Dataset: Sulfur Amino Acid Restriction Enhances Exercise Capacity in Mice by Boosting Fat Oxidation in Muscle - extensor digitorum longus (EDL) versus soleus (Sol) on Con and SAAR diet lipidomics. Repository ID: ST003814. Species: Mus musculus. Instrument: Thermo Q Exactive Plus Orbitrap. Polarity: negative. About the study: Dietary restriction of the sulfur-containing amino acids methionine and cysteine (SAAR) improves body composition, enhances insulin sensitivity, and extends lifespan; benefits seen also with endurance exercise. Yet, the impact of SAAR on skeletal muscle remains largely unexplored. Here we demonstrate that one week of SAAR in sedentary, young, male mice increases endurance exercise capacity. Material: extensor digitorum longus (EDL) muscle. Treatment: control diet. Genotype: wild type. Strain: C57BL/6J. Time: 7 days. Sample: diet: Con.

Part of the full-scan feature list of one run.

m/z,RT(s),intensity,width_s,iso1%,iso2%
505.499,952,1.2e5,10,-,-
676.589,952,1.1e5,7,-,-
786.519,954,5.1e5,11,44,46
714.302,954,4.2e5,15,31,42
753.582,954,4.0e5,50,-,-
685.506,954,2.2e5,8,41,-
727.530,954,2.1e5,13,-,-
892.567,954,2.1e5,11,-,-
966.687,954,1.4e5,13,52,-
755.551,954,1.1e5,24,-,-
695.527,955,3.5e5,8,46,-
769.622,955,1.5e5,8,-,-
613.505,955,1.2e5,13,-,-
535.508,955,1.1e5,20,-,-
627.477,956,4.2e5,10,47,29
698.504,956,2.0e5,11,-,-
850.610,956,1.3e5,8,72,-
836.538,956,9.6e4,20,-,-
671.484,956,8.7e4,6,-,-
673.651,956,8.0e4,8,-,-
538.520,958,1.9e5,8,-,-
648.557,958,1.9e5,13,38,-
681.529,958,1.1e5,8,-,-
719.691,958,1.0e5,13,-,-
808.280,958,8.5e4,38,-,-
929.693,958,7.8e4,7,-,-
848.694,959,3.4e5,10,-,-
746.573,959,2.5e5,6,54,-
738.661,959,1.7e5,8,-,-
537.489,961,3.5e5,34,41,-
701.494,961,3.1e5,8,-,-
769.544,961,1.7e5,10,-,-
782.650,961,1.3e5,10,-,-
647.635,961,1.3e5,15,-,-
897.706,961,1.1e5,10,-,-
567.421,961,8.9e4,21,-,-
818.628,962,7.1e5,8,40,29
924.675,962,2.2e5,10,61,-
875.711,962,1.9e5,8,-,-
710.315,962,1.2e5,208,-,-
891.717,962,1.1e5,8,-,-
862.535,962,9.4e4,6,-,-
884.579,963,6.4e5,10,50,21
800.661,963,3.0e5,10,57,-
639.522,963,2.1e5,13,46,-
860.536,963,1.9e5,7,-,-
745.545,963,1.9e5,8,-,-
702.605,963,1.8e5,13,-,-
984.742,963,1.8e5,10,62,-
785.648,963,1.3e5,11,-,-
748.520,963,1.1e5,8,-,-
775.754,963,1.1e5,8,62,-
704.512,963,1.0e5,18,-,-
833.760,963,8.0e4,15,-,-
941.695,965,5.7e5,13,68,28
950.692,965,3.7e5,11,53,-
653.493,965,3.3e5,11,55,36
808.666,965,2.4e5,11,51,-
721.545,965,2.1e5,8,43,-
887.554,965,1.1e5,8,-,-
298.943,965,1.0e5,21,-,-
858.601,965,9.9e4,8,-,-
966.583,965,8.4e4,6,-,-
697.504,965,8.2e4,11,-,-
835.647,966,6.9e5,13,85,73
871.662,966,4.2e5,7,-,-
862.663,966,3.4e5,11,82,-
683.626,966,2.3e5,13,-,-
900.670,966,1.9e5,21,52,-
596.564,966,1.7e5,8,-,-
813.598,966,1.4e5,39,56,-
724.516,966,1.4e5,10,-,-
917.648,966,1.3e5,11,78,-
685.623,966,1.1e5,8,-,-
670.600,966,1.0e5,8,-,-
491.484,966,9.9e4,36,-,-
692.344,966,9.0e4,7,-,-
828.594,968,6.8e5,15,58,19
754.577,968,5.8e5,20,51,23
710.643,968,4.8e5,11,54,20
640.589,968,1.3e5,8,-,-
649.589,968,1.2e5,35,-,-
854.590,968,9.6e4,8,-,-
910.595,968,8.6e4,6,-,-
812.661,969,5.5e5,11,51,17
954.688,969,3.0e5,11,55,-
885.708,969,2.5e5,10,-,-
818.591,969,1.7e5,69,-,-
689.682,969,1.6e5,11,46,-
477.393,969,1.5e5,10,-,-
997.855,970,4.4e5,14,65,22
661.440,970,4.2e5,10,42,-
479.483,970,3.3e5,45,37,-
973.810,970,1.5e5,13,64,52
573.489,970,1.5e5,7,-,-
615.443,970,1.3e5,8,-,-
970.613,970,1.1e5,6,-,-
981.872,970,9.9e4,10,75,-
509.457,970,9.8e4,24,-,-
727.554,972,6.9e5,11,-,-
